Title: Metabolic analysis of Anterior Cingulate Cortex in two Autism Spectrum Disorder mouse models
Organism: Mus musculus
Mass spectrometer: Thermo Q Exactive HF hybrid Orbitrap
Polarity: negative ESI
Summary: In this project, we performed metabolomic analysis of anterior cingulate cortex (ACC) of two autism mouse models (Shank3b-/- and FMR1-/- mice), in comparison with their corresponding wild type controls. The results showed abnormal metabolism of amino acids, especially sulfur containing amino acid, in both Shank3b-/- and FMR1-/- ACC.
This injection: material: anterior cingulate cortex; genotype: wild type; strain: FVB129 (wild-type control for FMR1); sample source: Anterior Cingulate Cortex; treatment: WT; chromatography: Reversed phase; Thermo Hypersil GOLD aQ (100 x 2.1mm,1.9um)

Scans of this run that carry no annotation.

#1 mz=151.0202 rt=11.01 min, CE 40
peak	M/Z	I(rel)
1	131.0143	1000
2	136.0171	292
3	132.0128	221
4	118.8995	98
5	132.9903	77

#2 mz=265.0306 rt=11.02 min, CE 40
peak	M/Z	I(rel)
1	133.0095	1000
2	265.0308	347
3	142.9253	252
4	131.0142	246
5	221.0234	186
6	194.0448	102
7	57.9301	79
8	149.1423	77

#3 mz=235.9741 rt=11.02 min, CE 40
peak	M/Z	I(rel)
1	59.0140	1000
2	191.9846	78
3	235.9741	48
4	208.9509	25

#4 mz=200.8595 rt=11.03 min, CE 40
peak	M/Z	I(rel)
1	99.9261	1000
2	200.8597	676
3	59.0140	41
4	100.9262	37

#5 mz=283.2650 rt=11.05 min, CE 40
peak	M/Z	I(rel)
1	283.2649	1000
2	283.3392	12
3	283.1741	6
4	283.1879	5

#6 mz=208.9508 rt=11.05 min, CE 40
peak	M/Z	I(rel)
1	178.9113	1000
2	90.0648	122
3	208.9496	115
4	138.1472	108

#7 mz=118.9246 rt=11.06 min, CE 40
peak	M/Z	I(rel)
1	118.9247	1000
2	101.9243	46
3	99.9260	22
4	101.9309	8
5	62.9336	5

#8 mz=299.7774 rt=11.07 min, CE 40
peak	M/Z	I(rel)
1	199.8517	1000
2	299.7769	493
3	61.1968	171
4	64.5949	134
5	167.8958	126

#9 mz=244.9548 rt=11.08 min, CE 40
peak	M/Z	I(rel)
1	142.9253	1000
2	244.9554	515
3	143.9250	95

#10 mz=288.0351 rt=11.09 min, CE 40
peak	M/Z	I(rel)
1	288.0360	1000
2	142.9256	412
3	236.3672	193
4	277.5018	182
5	181.5261	176
6	193.6877	172
7	129.6935	158

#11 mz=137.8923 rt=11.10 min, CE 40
peak	M/Z	I(rel)
1	137.8922	1000
2	55.0279	104
3	74.1692	99
4	93.5121	98

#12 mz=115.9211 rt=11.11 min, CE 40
peak	M/Z	I(rel)
1	115.9210	1000
2	99.9260	398
3	100.9262	11

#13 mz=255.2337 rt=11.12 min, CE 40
peak	M/Z	I(rel)
1	255.2337	1000
2	63.8079	10

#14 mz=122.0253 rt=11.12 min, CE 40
peak	M/Z	I(rel)
1	94.0302	1000
2	122.0249	834
3	66.0350	378
4	53.9114	118

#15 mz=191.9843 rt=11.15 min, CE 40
peak	M/Z	I(rel)
1	59.0141	1000
2	63.5651	38
3	65.8744	35
4	167.3178	34
5	74.9730	34

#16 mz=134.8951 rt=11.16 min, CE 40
peak	M/Z	I(rel)
1	134.8950	1000
2	99.9262	58
3	118.9812	5
4	117.9194	5

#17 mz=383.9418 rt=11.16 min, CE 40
peak	M/Z	I(rel)
1	59.0140	1000
2	302.2912	362
3	102.0004	320
4	72.9872	303
5	70.9871	291

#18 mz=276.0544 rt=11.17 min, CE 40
peak	M/Z	I(rel)
1	131.0138	1000
2	130.0180	888
3	276.0559	695
4	145.0297	503
5	232.0475	337
6	144.0342	277
7	149.1603	198
8	65.9576	166
9	170.8586	155
10	142.9259	152

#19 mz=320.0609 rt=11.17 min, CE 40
peak	M/Z	I(rel)
1	84.1383	1000
2	57.7495	974
3	298.8012	901
4	65.1338	878
5	124.2722	837
6	113.7975	810
7	62.3570	803

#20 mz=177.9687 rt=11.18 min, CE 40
peak	M/Z	I(rel)
1	59.0141	1000
2	151.0518	48
3	64.5060	47
4	55.2614	43

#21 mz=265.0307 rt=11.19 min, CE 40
peak	M/Z	I(rel)
1	133.0097	1000
2	265.0303	329
3	142.9249	312
4	131.0138	290
5	221.0240	204
6	220.9023	169

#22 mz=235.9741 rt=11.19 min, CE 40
peak	M/Z	I(rel)
1	59.0140	1000
2	191.9845	85
3	235.9743	52
4	208.9509	27

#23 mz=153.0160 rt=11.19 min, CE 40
peak	M/Z	I(rel)
1	133.0096	1000
2	153.0167	163
3	111.9555	50

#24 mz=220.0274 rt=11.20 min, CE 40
peak	M/Z	I(rel)
1	220.0271	1000
2	89.0024	72
3	143.9254	68
4	88.0061	45
5	117.9294	38
6	118.9251	32
7	93.9515	20
8	61.9106	19

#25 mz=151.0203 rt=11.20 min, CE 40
peak	M/Z	I(rel)
1	131.0141	1000
2	132.0131	402
3	136.0168	300
4	118.9004	108
5	108.0219	78
6	151.0220	76

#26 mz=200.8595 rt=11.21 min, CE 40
peak	M/Z	I(rel)
1	99.9261	1000
2	200.8597	655
3	59.0141	37
4	100.9262	36

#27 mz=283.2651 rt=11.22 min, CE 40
peak	M/Z	I(rel)
1	283.2649	1000
2	70.8154	10

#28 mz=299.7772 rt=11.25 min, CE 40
peak	M/Z	I(rel)
1	199.8512	1000
2	299.7754	575
3	60.0409	175
4	193.1304	156
5	217.0003	155

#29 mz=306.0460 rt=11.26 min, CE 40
peak	M/Z	I(rel)
1	174.0242	1000
2	175.0211	872
3	288.0363	830
4	131.0139	282
5	306.0461	281
6	130.0175	223
7	244.0266	198
8	302.2937	197
9	172.9694	150

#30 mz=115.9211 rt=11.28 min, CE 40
peak	M/Z	I(rel)
1	115.9210	1000
2	99.9261	401
3	100.9263	12

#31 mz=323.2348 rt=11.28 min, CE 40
peak	M/Z	I(rel)
1	323.2350	1000
2	142.9255	874
3	305.1618	409
4	240.0419	304
5	184.9708	271
6	172.9685	260

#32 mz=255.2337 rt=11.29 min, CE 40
peak	M/Z	I(rel)
1	255.2337	1000
2	63.8078	10

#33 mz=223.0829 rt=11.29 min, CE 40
peak	M/Z	I(rel)
1	70.6112	1000
2	90.3179	925
3	90.2232	901
4	52.4558	886
5	115.7795	846
6	72.5091	821
7	150.1842	819

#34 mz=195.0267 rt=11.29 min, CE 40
peak	M/Z	I(rel)
1	176.8963	1000
2	131.0145	595
3	132.0140	499
4	133.0099	344
5	114.9906	333
6	192.8179	290
7	129.9109	260

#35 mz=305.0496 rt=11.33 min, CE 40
peak	M/Z	I(rel)
1	174.0247	1000
2	287.0388	738
3	173.0282	456
4	175.0223	320
5	78.9181	186
6	122.0665	180
7	160.9861	175
8	194.8771	174
9	57.9239	151
10	50.0186	148

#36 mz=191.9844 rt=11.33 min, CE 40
peak	M/Z	I(rel)
1	59.0140	1000
2	107.9269	63
3	150.6364	45
4	172.5369	45
5	149.3874	42
6	154.1698	41
7	97.6253	40
8	101.1460	39
9	66.6874	37

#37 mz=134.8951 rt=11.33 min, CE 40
peak	M/Z	I(rel)
1	134.8950	1000
2	99.9262	53
3	117.9190	8

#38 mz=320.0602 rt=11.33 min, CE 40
peak	M/Z	I(rel)
1	143.1086	1000
2	59.0140	884
3	91.4031	479
4	50.7333	455
5	100.4473	454
6	135.0471	450

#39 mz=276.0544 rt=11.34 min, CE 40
peak	M/Z	I(rel)
1	131.0140	1000
2	130.0175	758
3	276.0550	429
4	232.0468	421
5	144.0333	294
6	145.0295	263
7	142.9251	242
8	172.9644	168
9	258.0444	151
10	143.9260	150

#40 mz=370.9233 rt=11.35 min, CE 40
peak	M/Z	I(rel)
1	59.0139	1000
2	302.2832	557
3	148.9610	387
4	193.9635	381
5	186.1892	379

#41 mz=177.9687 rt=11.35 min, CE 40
peak	M/Z	I(rel)
1	59.0140	1000
2	90.9232	58
3	159.7386	55
4	117.7383	54
5	53.4234	50
6	55.6747	48
7	137.8218	46

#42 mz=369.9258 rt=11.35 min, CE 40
peak	M/Z	I(rel)
1	59.0139	1000
2	106.9950	287
3	193.9627	285
4	169.0886	260

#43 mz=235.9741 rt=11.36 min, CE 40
peak	M/Z	I(rel)
1	59.0140	1000
2	191.9846	82
3	235.9740	44
4	208.9509	25
5	60.0173	21

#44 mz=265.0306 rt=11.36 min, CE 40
peak	M/Z	I(rel)
1	133.0095	1000
2	142.9253	298
3	265.0313	228
4	131.0136	208
5	221.0240	169
6	247.0225	116
7	63.0187	91
8	119.1389	86
9	127.1292	85
10	88.9924	83

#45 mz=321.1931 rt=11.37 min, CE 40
peak	M/Z	I(rel)
1	321.1927	1000
2	76.9703	401
3	142.9251	317
4	303.1821	237
5	254.0668	191
6	219.8943	145

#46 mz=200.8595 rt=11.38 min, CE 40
peak	M/Z	I(rel)
1	99.9261	1000
2	200.8597	658
3	100.9261	35
4	59.0140	34

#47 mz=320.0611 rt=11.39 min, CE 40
peak	M/Z	I(rel)
1	277.5904	1000
2	237.9098	925
3	190.6933	907
4	111.9670	847
5	56.2112	823
6	60.6181	819
7	58.3431	780

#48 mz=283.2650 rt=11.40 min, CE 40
peak	M/Z	I(rel)
1	283.2650	1000
2	70.8155	10

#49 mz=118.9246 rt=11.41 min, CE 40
peak	M/Z	I(rel)
1	118.9246	1000
2	101.9243	39
3	99.9260	21
4	101.9308	7

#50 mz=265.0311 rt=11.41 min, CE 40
peak	M/Z	I(rel)
1	133.0097	1000
2	265.0319	315
3	142.9255	271
4	131.0142	257
5	221.0254	221
6	80.9655	160
7	247.0202	102
8	245.0236	75
9	138.9196	73
10	77.0077	67

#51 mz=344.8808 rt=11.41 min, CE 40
peak	M/Z	I(rel)
1	142.9255	1000
2	344.8797	250
3	297.9937	128
4	93.0525	121
5	96.0874	112

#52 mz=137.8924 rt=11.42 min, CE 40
peak	M/Z	I(rel)
1	137.8921	1000
2	124.9168	125
3	87.9639	115
4	88.0194	112
5	76.1024	107

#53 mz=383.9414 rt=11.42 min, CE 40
peak	M/Z	I(rel)
1	59.0140	1000
2	75.0240	320
3	235.9749	303
4	132.0948	268
5	317.8979	265

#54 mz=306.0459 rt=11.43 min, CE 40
peak	M/Z	I(rel)
1	174.0245	1000
2	288.0353	921
3	175.0209	669
4	131.0135	231
5	302.2825	179
6	130.0171	177

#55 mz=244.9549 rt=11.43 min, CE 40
peak	M/Z	I(rel)
1	142.9253	1000
2	244.9555	495
3	143.9248	87

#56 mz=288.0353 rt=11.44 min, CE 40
peak	M/Z	I(rel)
1	288.0365	1000
2	142.9261	392
3	181.1923	283
4	89.1277	245
5	186.6475	234
6	90.2194	229
7	124.7624	224

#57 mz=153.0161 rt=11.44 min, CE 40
peak	M/Z	I(rel)
1	133.0096	1000
2	153.0166	168
3	90.2236	57
4	80.9778	54

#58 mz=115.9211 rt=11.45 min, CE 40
peak	M/Z	I(rel)
1	115.9210	1000
2	99.9261	396
3	100.9263	12

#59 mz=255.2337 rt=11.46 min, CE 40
peak	M/Z	I(rel)
1	255.2337	1000
2	63.8078	11

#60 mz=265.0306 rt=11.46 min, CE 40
peak	M/Z	I(rel)
1	133.0096	1000
2	265.0313	288
3	131.0140	210
4	142.9252	203
5	221.0235	192
6	247.0232	76
7	206.8326	64

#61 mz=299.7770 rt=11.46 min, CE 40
peak	M/Z	I(rel)
1	199.8518	1000
2	299.7758	452
3	55.0707	103
4	107.9431	92

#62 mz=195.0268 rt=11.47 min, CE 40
peak	M/Z	I(rel)
1	176.8957	1000
2	131.0150	743
3	132.0133	531
4	177.9031	370
5	175.0226	342
6	107.8565	274
7	158.9417	263

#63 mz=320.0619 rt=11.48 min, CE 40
peak	M/Z	I(rel)
1	183.9331	1000
2	193.4857	758
3	54.1804	755
4	151.7512	725
5	95.6036	722
6	57.1693	704
7	67.8647	646

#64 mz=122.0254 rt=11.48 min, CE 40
peak	M/Z	I(rel)
1	94.0301	1000
2	122.0248	769
3	66.0350	492

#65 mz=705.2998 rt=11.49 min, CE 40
peak	M/Z	I(rel)
1	103.0405	1000
2	85.0294	979
3	59.0139	477
4	202.9991	447
5	109.9951	396

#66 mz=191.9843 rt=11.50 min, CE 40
peak	M/Z	I(rel)
1	59.0141	1000
2	107.9263	51
3	143.9164	43
4	95.8857	41
5	135.9512	40

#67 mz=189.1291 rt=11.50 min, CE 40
peak	M/Z	I(rel)
1	189.1288	1000
2	99.9259	405
3	115.9211	361
4	130.9442	286
5	158.9202	265
6	59.0141	247

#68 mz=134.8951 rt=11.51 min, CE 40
peak	M/Z	I(rel)
1	134.8951	1000
2	99.9262	58

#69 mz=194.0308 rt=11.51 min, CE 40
peak	M/Z	I(rel)
1	59.0141	1000
2	176.8959	572
3	130.0178	549
4	74.0701	362

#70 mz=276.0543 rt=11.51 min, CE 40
peak	M/Z	I(rel)
1	130.0178	1000
2	131.0145	900
3	144.0331	521
4	232.0473	482
5	145.0297	478
6	276.0540	427
7	258.0450	209
8	142.9259	186
9	244.0308	164
10	80.9746	146

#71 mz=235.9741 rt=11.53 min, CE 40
peak	M/Z	I(rel)
1	59.0140	1000
2	191.9845	76
3	235.9739	48
4	208.9509	30

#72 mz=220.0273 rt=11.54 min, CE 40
peak	M/Z	I(rel)
1	220.0272	1000
2	143.9253	82
3	89.0024	67
4	117.9292	46
5	88.0060	42
6	118.9252	35
7	176.0205	26
8	202.8505	23
9	119.9251	22
10	84.1179	19

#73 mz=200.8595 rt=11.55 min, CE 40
peak	M/Z	I(rel)
1	99.9261	1000
2	200.8597	681
3	100.9261	34
4	59.0140	29

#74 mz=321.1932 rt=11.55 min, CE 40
peak	M/Z	I(rel)
1	321.1926	1000
2	303.1821	472
3	76.9704	426
4	142.9253	158
5	302.3006	135
6	175.0220	126
7	315.7123	103
8	131.1678	96

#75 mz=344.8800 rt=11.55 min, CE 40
peak	M/Z	I(rel)
1	142.9252	1000
2	102.7603	114
3	102.5485	104
4	94.1500	100
5	51.4295	98
6	157.6776	91
7	89.9648	86

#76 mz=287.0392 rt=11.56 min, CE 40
peak	M/Z	I(rel)
1	287.0392	1000
2	142.9252	525
3	54.0344	240

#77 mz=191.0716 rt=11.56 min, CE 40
peak	M/Z	I(rel)
1	59.0140	1000
2	148.9393	264
3	89.9262	104
4	79.0945	76

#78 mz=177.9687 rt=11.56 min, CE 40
peak	M/Z	I(rel)
1	59.0140	1000
2	96.8963	68
3	114.8893	68
4	71.9825	66
5	82.0843	63

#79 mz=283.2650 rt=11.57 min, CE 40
peak	M/Z	I(rel)
1	283.2650	1000
2	70.8155	11

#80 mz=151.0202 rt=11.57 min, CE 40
peak	M/Z	I(rel)
1	131.0142	1000
2	136.0175	250
3	132.0136	242
4	118.9003	161
5	87.0466	81

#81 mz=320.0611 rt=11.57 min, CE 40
peak	M/Z	I(rel)
1	116.3961	1000
2	302.0555	944
3	114.1856	937
4	200.7886	876

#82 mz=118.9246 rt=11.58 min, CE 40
peak	M/Z	I(rel)
1	118.9246	1000
2	101.9241	49
3	99.9260	20
4	101.9307	8

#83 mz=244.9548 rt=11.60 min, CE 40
peak	M/Z	I(rel)
1	142.9254	1000
2	244.9553	498
3	143.9251	85

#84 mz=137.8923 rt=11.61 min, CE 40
peak	M/Z	I(rel)
1	137.8921	1000
2	63.2811	131
3	103.4200	109
4	51.7348	107
5	90.6837	105

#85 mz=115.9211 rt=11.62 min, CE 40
peak	M/Z	I(rel)
1	115.9210	1000
2	99.9261	403
3	100.9263	12

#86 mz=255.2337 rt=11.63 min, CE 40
peak	M/Z	I(rel)
1	255.2336	1000
2	63.8078	10

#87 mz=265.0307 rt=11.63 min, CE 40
peak	M/Z	I(rel)
1	133.0097	1000
2	142.9252	222
3	131.0139	214
4	265.0310	203
5	221.0239	197
6	247.0191	91
7	77.0855	66
8	178.1939	66
9	220.9030	66
10	79.9178	64

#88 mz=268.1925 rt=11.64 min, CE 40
peak	M/Z	I(rel)
1	268.1925	1000
2	251.1645	224
3	207.1765	157
4	249.1005	152
5	105.9051	151
6	240.0680	135
7	92.0478	133
8	59.9272	127

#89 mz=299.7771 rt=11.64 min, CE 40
peak	M/Z	I(rel)
1	199.8514	1000
2	299.7773	423
3	101.1399	99
4	164.1005	83

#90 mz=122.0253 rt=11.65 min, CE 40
peak	M/Z	I(rel)
1	94.0299	1000
2	122.0249	932
3	66.0350	430
4	95.0148	146

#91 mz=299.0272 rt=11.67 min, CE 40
peak	M/Z	I(rel)
1	299.0266	1000
2	199.8526	827
3	282.9953	323
4	150.9893	255
5	159.1848	193

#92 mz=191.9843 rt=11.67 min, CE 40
peak	M/Z	I(rel)
1	59.0140	1000
2	107.9259	57
3	67.9416	43
4	167.0557	40

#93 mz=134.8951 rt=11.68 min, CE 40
peak	M/Z	I(rel)
1	134.8950	1000
2	99.9262	57
3	117.9194	9

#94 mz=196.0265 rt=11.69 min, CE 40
peak	M/Z	I(rel)
1	132.0134	1000
2	133.0091	904
3	176.0202	624
4	149.1365	500

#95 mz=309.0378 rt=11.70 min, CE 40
peak	M/Z	I(rel)
1	142.9251	1000
2	289.0358	448
3	264.9109	402
4	268.0712	396
5	181.0207	374
6	187.9607	346
7	143.1793	340

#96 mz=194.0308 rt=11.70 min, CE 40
peak	M/Z	I(rel)
1	59.0141	1000
2	50.6327	479
3	57.4487	445
4	156.0993	437
5	55.7612	426
6	60.7791	405
7	64.6902	398
8	54.8018	386
9	68.4044	381
10	55.2274	378

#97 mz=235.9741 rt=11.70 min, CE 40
peak	M/Z	I(rel)
1	59.0140	1000
2	191.9845	80
3	235.9741	49
4	208.9509	30

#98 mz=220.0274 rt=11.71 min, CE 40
peak	M/Z	I(rel)
1	220.0272	1000
2	89.0023	63
3	88.0059	59
4	143.9255	56
5	202.8513	42
6	117.9293	42
7	202.0164	36
8	87.0063	22
9	76.9050	21
10	129.9337	20

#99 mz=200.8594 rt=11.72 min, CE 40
peak	M/Z	I(rel)
1	99.9261	1000
2	200.8597	684
3	100.9264	41
4	59.0140	27

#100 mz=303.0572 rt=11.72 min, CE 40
peak	M/Z	I(rel)
1	174.0246	1000
2	287.0382	915
3	175.0212	457
4	173.0297	367
5	261.0411	235
6	288.0364	193
7	131.0139	188
8	86.0370	174
9	66.0553	161
